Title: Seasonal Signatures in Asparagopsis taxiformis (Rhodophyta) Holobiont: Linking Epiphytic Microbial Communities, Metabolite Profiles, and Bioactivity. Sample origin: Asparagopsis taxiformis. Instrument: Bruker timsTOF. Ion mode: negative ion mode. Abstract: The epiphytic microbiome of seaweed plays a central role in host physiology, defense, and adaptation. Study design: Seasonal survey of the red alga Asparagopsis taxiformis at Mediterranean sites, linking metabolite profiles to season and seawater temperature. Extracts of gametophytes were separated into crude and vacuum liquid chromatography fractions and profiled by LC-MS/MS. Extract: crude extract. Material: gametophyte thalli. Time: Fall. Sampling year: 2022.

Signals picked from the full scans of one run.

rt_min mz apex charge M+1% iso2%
8.96 672.2934 3.9e3 1 33 -
8.96 295.2261 3.5e3 - - -
8.96 663.5041 3.5e3 - - -
8.99 329.2886 6.6e4 1 24 -
8.99 667.4101 5.3e3 - - -
8.99 773.4687 4.2e3 - - -
9.02 493.3358 1.7e4 1 35 -
9.02 707.4419 9.0e3 - - -
9.02 527.8189 3.4e3 - - -
9.07 445.2399 1.1e4 - - -
9.09 331.2883 3.7e3 - - -
9.12 701.3282 1.0e4 1 21 -
9.12 721.4572 8.6e3 - - -
9.12 303.2335 6.5e3 - - -
9.12 516.2885 4.3e3 - - -
9.14 611.5449 1.0e4 1 47 -
9.14 563.3991 6.2e3 - - -
9.14 680.3186 4.8e3 - - -
9.17 281.2492 4.3e5 1 20 2
9.17 655.4222 7.3e4 1 45 11
9.17 295.2647 1.7e4 1 20 -
9.17 691.3986 1.3e4 1 46 -
9.17 604.4622 4.7e3 - - -
9.17 787.4694 4.6e3 - - -
9.17 331.0568 4.5e3 - - -
9.17 778.9374 3.8e3 - - -
9.20 737.4519 1.8e5 1 39 13
9.20 921.3906 7.1e3 - - -
9.26 695.3125 1.7e4 1 34 -
9.26 681.2969 7.5e3 - - -
9.28 269.2490 8.5e4 1 20 2
9.28 763.4670 4.9e4 1 48 15
9.31 126.9051 8.8e5 - - -
9.31 288.7790 7.7e4 - - -
9.31 782.8875 4.2e4 1 25 64
9.31 818.8634 2.4e4 1 19 91
9.31 290.7759 2.3e4 - - -
9.31 910.7988 1.4e4 1 23 66
9.31 854.6728 8.9e3 1 57 18
9.31 828.8925 7.9e3 1 27 65
9.31 529.0783 6.2e3 - - -
9.31 822.8587 6.1e3 - - -
9.31 786.8818 5.1e3 - - -
9.31 845.3918 4.9e3 - - -
9.31 531.0752 4.9e3 - - -
9.31 843.3918 4.9e3 - - -
9.31 845.8828 4.3e3 - - -
9.31 656.9900 4.0e3 - - -
9.34 925.3403 1.3e4 - - -
9.34 468.2892 9.6e3 1 39 -
9.34 914.6932 9.5e3 1 62 19
9.34 842.9083 3.7e3 - - -
9.38 577.4147 1.0e4 1 38 -
9.38 496.2469 9.6e3 - - -
9.38 510.2631 7.7e3 1 39 -
9.38 789.4827 6.6e3 1 49 -
9.38 665.4404 4.3e3 - - -
9.41 407.2657 9.9e4 1 28 10
9.41 751.4669 1.2e4 - - -
9.41 900.6778 5.3e3 1 67 -
9.44 467.2870 3.0e4 - - -
9.44 443.2424 2.4e4 1 33 -
9.44 839.4985 1.7e4 1 51 -
9.44 890.6487 3.8e3 1 54 55
9.44 307.2644 3.5e3 - - -
9.47 453.2713 2.4e4 1 32 11
9.50 1001.3712 9.1e3 1 50 -
9.50 691.4566 4.2e3 - - -
9.53 591.4303 3.5e4 1 36 9
9.53 658.2777 2.1e4 1 32 -
9.53 672.2931 1.1e4 - - -
9.56 765.4826 1.7e6 1 41 14
9.56 172.9106 2.0e4 - - -
9.59 470.9690 4.2e3 - - -
9.59 1163.2447 3.8e3 1 57 73
9.59 720.2952 3.8e3 - - -
9.62 791.4982 6.0e4 1 46 17
9.62 575.4350 1.1e4 - - -
9.62 395.3170 5.2e3 - - -
9.65 953.3715 1.7e4 1 44 43
9.65 242.1765 1.1e4 - - -
9.65 157.1236 7.9e3 - - -
9.65 841.5135 7.4e3 - - -
9.69 295.2645 1.5e5 1 22 -
9.69 561.4199 2.0e4 1 31 -
9.69 567.3906 1.1e4 1 45 -
9.69 625.5594 3.6e3 1 53 -
9.72 339.3276 6.9e3 - - -
9.72 223.0286 6.8e3 - - -
9.75 779.4991 2.1e4 1 47 -
9.75 605.4456 7.7e3 - - -
9.75 1003.3855 4.2e3 - - -
9.75 369.3013 4.0e3 - - -
9.78 784.9002 5.0e3 - - -
9.81 476.2763 7.3e3 1 28 -
9.81 809.5100 7.1e3 - - -
9.84 686.3088 1.7e5 1 31 6
9.84 700.3245 9.7e4 1 31 6
9.84 575.4355 6.0e4 1 36 -
9.84 658.2779 3.4e4 1 28 -
9.84 672.2934 2.1e4 1 30 -
9.84 516.2886 1.5e4 1 32 -
9.84 640.3034 1.2e4 1 30 -
9.84 496.2820 6.0e3 1 34 -
9.84 405.0374 4.8e3 - - -
9.84 391.0216 4.8e3 - - -
9.84 332.2966 4.3e3 - - -
9.84 680.3183 4.3e3 1 37 -
9.84 488.2573 4.0e3 - - -
9.84 612.2724 3.9e3 - - -
9.87 556.3010 4.9e3 1 28 -
9.90 283.2646 9.9e5 1 19 2
9.90 613.5600 2.9e4 1 42 -
9.90 693.4716 1.7e4 1 39 -
9.90 757.6561 4.9e3 - - -
9.96 793.5139 3.0e5 1 45 16
9.99 819.5293 9.8e3 1 39 -
9.99 480.9531 4.2e3 - - -
10.02 309.2802 1.3e4 1 23 -
10.02 719.4861 1.0e4 1 45 -
10.02 741.5168 4.4e3 1 43 -
10.02 479.3747 3.4e3 - - -
10.05 589.4507 9.7e3 1 40 -
10.05 908.7826 4.2e3 - - -
10.05 838.8260 3.6e3 - - -
10.08 445.3683 8.4e3 - - -
10.17 367.3584 1.3e4 1 29 -
10.17 328.2858 4.2e3 - - -
10.17 707.4877 3.8e3 - - -
10.17 832.3232 3.7e3 1 46 -
10.20 377.2952 6.0e3 - - -
10.20 720.2947 5.7e3 1 40 -
10.20 441.2628 4.8e3 1 38 -
10.20 603.4661 3.8e3 - - -
10.23 451.2931 1.3e4 1 28 -
10.26 112.9858 2.0e4 - - -
10.26 405.2864 7.9e3 - - -
10.26 670.5091 6.3e3 - - -
10.26 311.2956 3.8e3 - - -
10.29 519.3908 3.2e5 1 38 12
10.29 407.3167 3.6e3 - - -
10.32 375.2938 9.2e4 1 27 -
10.32 697.4068 5.3e3 1 45 -
10.35 407.3532 5.2e3 - - -
10.35 631.4608 4.7e3 - - -
10.35 351.2032 4.1e3 - - -
10.35 819.3493 3.7e3 - - -
10.38 700.3244 5.3e4 1 33 -
10.38 821.5454 1.5e4 1 49 -
10.38 657.4762 1.2e4 1 43 -
10.38 607.4580 5.5e3 1 41 -
10.41 655.4217 6.1e4 1 45 11
10.41 621.4756 5.0e3 1 39 -
10.45 297.2805 8.1e3 - - -
10.48 927.4694 6.1e3 1 45 -
10.51 389.3094 2.3e5 1 29 6
10.51 645.4776 5.7e4 1 41 11
10.51 833.3664 8.1e3 1 41 46
10.51 915.5987 7.6e3 1 65 23
10.51 365.2653 4.1e3 - - -
10.54 671.4923 2.3e4 1 41 -
10.54 668.3183 8.3e3 1 37 -
10.54 682.3340 7.4e3 1 31 -
10.57 329.2884 1.4e5 1 25 6
10.57 815.5885 1.4e4 1 49 18
10.57 669.4110 4.8e3 - - -
10.57 791.5442 4.4e3 1 49 -
10.60 509.3620 1.8e5 1 37 43
10.60 801.5731 8.8e3 1 44 16
10.60 727.4171 4.0e3 - - -
10.63 423.0276 7.4e4 - - -
10.63 659.4924 4.1e4 1 39 11
10.63 653.4590 2.3e4 1 50 -
10.63 409.0118 1.8e4 1 11 -
10.63 885.5566 1.7e4 1 54 -
10.63 871.5421 1.2e4 1 46 -
10.63 743.5316 7.2e3 1 53 -
10.63 569.3290 6.8e3 1 47 47
10.63 419.1514 4.4e3 1 38 -
10.63 537.3946 4.0e3 1 41 37
10.63 734.3094 3.9e3 - - -
10.67 769.5466 6.3e4 1 47 14
10.67 721.5022 2.2e4 1 47 16
10.67 365.2851 1.5e4 1 27 -
10.67 326.2702 1.1e4 1 27 -
10.70 747.5186 1.4e4 1 44 -
10.70 725.4405 4.4e3 - - -
10.73 931.4201 1.7e4 1 53 45
10.73 773.5364 1.4e4 - - -
10.73 417.3405 9.0e3 1 30 -
10.73 711.4228 8.6e3 - - -
10.73 935.4080 7.4e3 1 49 -
10.73 549.3835 5.6e3 - - -
10.73 909.3895 4.5e3 1 50 43
10.73 732.2951 3.5e3 - - -
10.73 403.3248 3.4e3 - - -
10.76 533.4065 2.6e5 1 42 -
10.76 701.5940 1.3e5 - - -
10.76 474.3877 1.3e5 1 32 -
10.76 703.5956 2.9e4 - - -
10.76 787.6720 1.0e4 - - -
10.76 162.9823 9.0e3 - - -
10.76 620.4840 6.6e3 - - -
10.79 172.9107 1.9e4 - - -
10.79 713.4380 1.9e4 1 43 13
10.79 534.1780 1.8e4 1 23 60
10.79 623.4538 1.0e4 - - -
10.79 547.4220 8.0e3 1 49 -
10.79 196.8431 6.0e3 - - -
10.79 198.8402 4.5e3 - - -
10.79 561.4380 4.4e3 - - -
10.79 182.9888 4.3e3 - - -
10.82 449.2945 5.3e4 1 38 -
10.82 1175.7762 3.2e4 1 81 36
10.82 552.4642 3.8e3 - - -
10.82 372.3044 3.6e3 - - -
10.85 336.3276 9.9e4 1 24 -
10.85 305.1977 6.0e4 1 23 -
10.85 396.3487 2.0e4 1 28 -
10.85 172.9581 7.1e3 - - -
10.85 232.9252 3.8e3 - - -
10.85 743.4497 3.4e3 - - -
10.88 685.5077 3.7e3 - - -
10.91 473.3853 3.6e5 - - -
10.91 617.4823 9.8e4 1 50 21
10.91 462.3593 3.5e4 1 31 -
10.91 535.4077 3.4e4 1 27 -
10.91 654.3027 2.7e4 1 27 6
10.91 484.3058 1.8e4 - - -
10.91 774.5405 5.5e3 1 46 -
10.91 737.4697 4.7e3 1 62 40
10.91 1119.7145 4.2e3 1 60 -
10.91 664.4901 3.8e3 1 43 -
10.91 735.5252 3.8e3 1 54 -
10.91 788.6725 3.7e3 - - -
10.91 299.0449 3.6e3 - - -
10.95 718.3148 1.6e6 1 30 5
10.95 312.2912 3.8e5 1 21 3
10.95 694.2705 1.8e5 1 29 35
10.95 533.3522 6.8e4 1 41 19
10.95 702.5967 6.8e4 - - -
10.95 677.5496 6.5e4 1 54 57
10.95 239.0779 4.3e4 1 15 11
10.95 587.3395 3.6e4 1 42 48
10.95 785.6694 3.4e4 1 67 -
10.95 641.5732 3.3e4 1 51 20
10.95 593.3737 3.2e4 1 47 21
10.95 579.3577 2.6e4 1 43 19
10.95 551.3628 2.4e4 1 42 -
10.95 598.2752 2.0e4 1 34 -
10.95 443.2425 1.8e4 1 32 48
10.95 365.1644 1.7e4 1 31 17
10.95 715.6093 1.3e4 1 63 33
10.95 655.4574 1.2e4 - - -
10.95 787.5570 1.2e4 1 44 24
10.95 704.5958 1.1e4 - - -
10.95 476.3867 1.1e4 - - -
10.95 611.3297 9.7e3 1 47 27
10.95 729.6256 9.4e3 1 55 -
10.95 578.2691 9.0e3 - - -
10.95 424.0309 8.2e3 - - -
10.95 705.5823 8.1e3 1 45 36
10.95 821.6460 7.7e3 1 61 58
10.95 638.2879 6.7e3 1 34 -
10.95 835.5593 6.0e3 1 45 -
10.95 701.5426 6.0e3 1 59 31
10.95 680.6201 6.0e3 1 46 -
10.95 509.2616 5.6e3 - - -
10.95 719.5504 5.5e3 1 39 24
10.95 718.6046 4.5e3 - - -
10.95 357.3198 4.0e3 - - -
10.95 485.2714 3.7e3 - - -
10.95 726.6253 3.5e3 1 52 -
10.95 527.4469 3.4e3 1 51 -
10.95 755.5278 3.4e3 1 52 52
10.98 704.2992 8.0e5 1 31 5
10.98 687.5784 1.0e5 1 53 25
10.98 658.2923 1.2e4 1 31 -
10.98 677.4491 1.1e4 1 56 33
10.98 513.3601 8.8e3 1 26 -
10.98 597.3681 5.4e3 1 42 27
10.98 761.5773 5.4e3 - - -
10.98 821.5435 5.1e3 - - -
10.98 501.4161 5.0e3 - - -
10.98 479.3052 4.6e3 - - -
10.98 539.3268 4.3e3 1 42 -
10.98 515.2815 3.6e3 - - -
10.98 715.4195 3.6e3 - - -
11.01 915.5981 2.8e5 1 63 20
11.01 961.6033 5.4e4 1 62 21
11.01 493.3897 4.6e4 1 33 -
11.01 951.5749 4.6e4 1 62 46
11.01 913.5825 1.8e4 1 73 -
11.01 479.3741 1.3e4 1 36 -
11.01 662.3273 9.8e3 1 36 -
11.01 648.3106 8.2e3 1 39 -
11.01 668.3178 6.8e3 1 30 -
11.01 307.1959 5.2e3 - - -
11.04 311.2958 3.2e4 - - -
11.04 673.5084 1.4e4 1 42 -
11.04 663.4877 6.2e3 - - -
11.04 553.3627 5.4e3 - - -
11.04 656.4587 5.2e3 - - -
11.04 221.0673 5.2e3 - - -
11.04 723.4546 4.2e3 1 57 -
11.07 529.4627 1.5e5 1 38 8
11.07 709.4071 5.1e3 - - -
11.07 436.8551 3.7e3 - - -
11.07 665.5359 3.4e3 - - -
11.09 116.9285 1.3e5 - - -
11.09 117.9287 1.6e4 - - -
11.09 380.7144 1.3e4 - - -
11.09 114.9342 7.1e3 - - -
11.12 337.3116 2.6e4 1 24 -
11.12 831.6746 7.4e3 - - -
11.14 100.9337 7.9e3 - - -
11.14 564.3445 5.9e3 - - -
11.16 623.4530 2.0e4 1 38 12
11.16 434.3089 1.7e4 1 24 -
11.16 118.9185 1.0e4 - - -
11.16 690.5799 9.3e3 1 34 -
11.16 130.9442 4.1e3 - - -
11.18 161.1005 7.9e3 - - -
11.18 364.3221 5.5e3 - - -
11.18 832.6772 4.9e3 - - -
11.18 353.3428 3.5e3 - - -
11.22 585.3293 5.1e3 1 58 -
11.24 483.3249 1.8e4 1 26 28
11.24 473.2957 1.2e4 1 28 66
11.24 497.3402 8.5e3 - - -
11.24 481.3323 3.7e3 - - -
11.27 460.3431 3.3e4 1 35 -
11.29 282.2805 3.1e4 1 20 -
11.29 676.2784 1.2e4 1 31 36
11.29 516.2880 8.2e3 1 36 -
11.29 672.2733 6.7e3 1 35 -
11.29 640.3016 5.4e3 1 30 -
11.29 476.2759 4.2e3 1 38 -
11.32 686.3082 1.7e5 1 31 6
11.32 700.3241 9.2e4 1 31 6
11.38 566.4792 5.1e3 1 39 -
11.44 497.3403 4.6e4 1 34 34
11.44 483.3248 2.5e4 1 31 32
11.44 437.3195 5.3e3 - - -
11.62 376.8566 3.9e3 - - -
11.64 236.9165 2.9e4 - - -
11.64 176.9497 4.0e3 - - -
11.66 318.8852 7.6e3 1 26 46
11.66 237.9161 4.8e3 - - -
11.66 240.9084 4.4e3 - - -
11.66 298.8793 4.1e3 - - -
11.68 238.9125 1.6e4 - - -
11.68 122.9696 1.6e4 - - -
11.68 118.9246 8.7e3 - - -
11.68 154.9476 4.1e3 - - -
11.68 278.8718 3.5e3 - - -
11.70 178.9453 7.3e3 - - -
11.70 200.8931 6.7e3 - - -
11.70 378.8522 3.4e3 - - -
11.72 134.8948 3.2e4 - - -
11.72 276.8751 1.5e4 - - -
11.72 136.8919 1.0e4 - - -
11.72 180.9409 5.0e3 - - -
11.72 198.8976 3.8e3 - - -
11.72 135.8949 3.7e3 - - -
11.74 158.9388 3.5e3 - - -
11.84 196.9026 3.5e3 - - -
11.91 352.8621 6.4e3 - - -
11.91 246.8985 4.7e3 - - -
11.91 286.8912 4.3e3 - - -
11.91 392.8563 4.0e3 - - -
11.93 118.9519 4.6e3 - - -
12.06 176.8956 3.5e3 - - -
12.10 195.9062 5.3e3 - - -
12.14 579.8127 3.8e3 - - -
12.14 244.8752 3.8e3 - - -
12.15 350.8705 4.6e3 - - -
12.17 347.8872 9.4e3 - - -
12.17 546.8256 5.1e3 - - -
12.17 718.7619 4.3e3 - - -
12.19 334.8968 3.4e4 1 6 -
12.19 194.9061 2.8e4 - - -
12.19 294.9044 2.1e4 - - -
12.19 312.9147 1.3e4 - - -
12.19 506.8329 1.1e4 - - -
12.19 367.8832 9.0e3 - - -
12.21 612.7980 1.0e4 1 11 -
12.21 824.7258 5.4e3 - - -
12.21 376.9070 3.8e3 - - -
12.21 408.8564 3.4e3 - - -
12.22 400.8686 3.8e4 1 9 -
12.22 440.8609 1.5e4 - - -
12.24 188.9396 3.0e4 - - -
12.24 206.9502 1.6e4 - - -
12.24 141.0171 5.1e3 - - -
12.24 456.8350 3.9e3 - - -
12.26 310.8781 3.4e3 - - -
12.28 144.9756 1.5e4 - - -
12.28 162.9603 4.6e3 - - -
12.29 140.9783 4.3e3 - - -
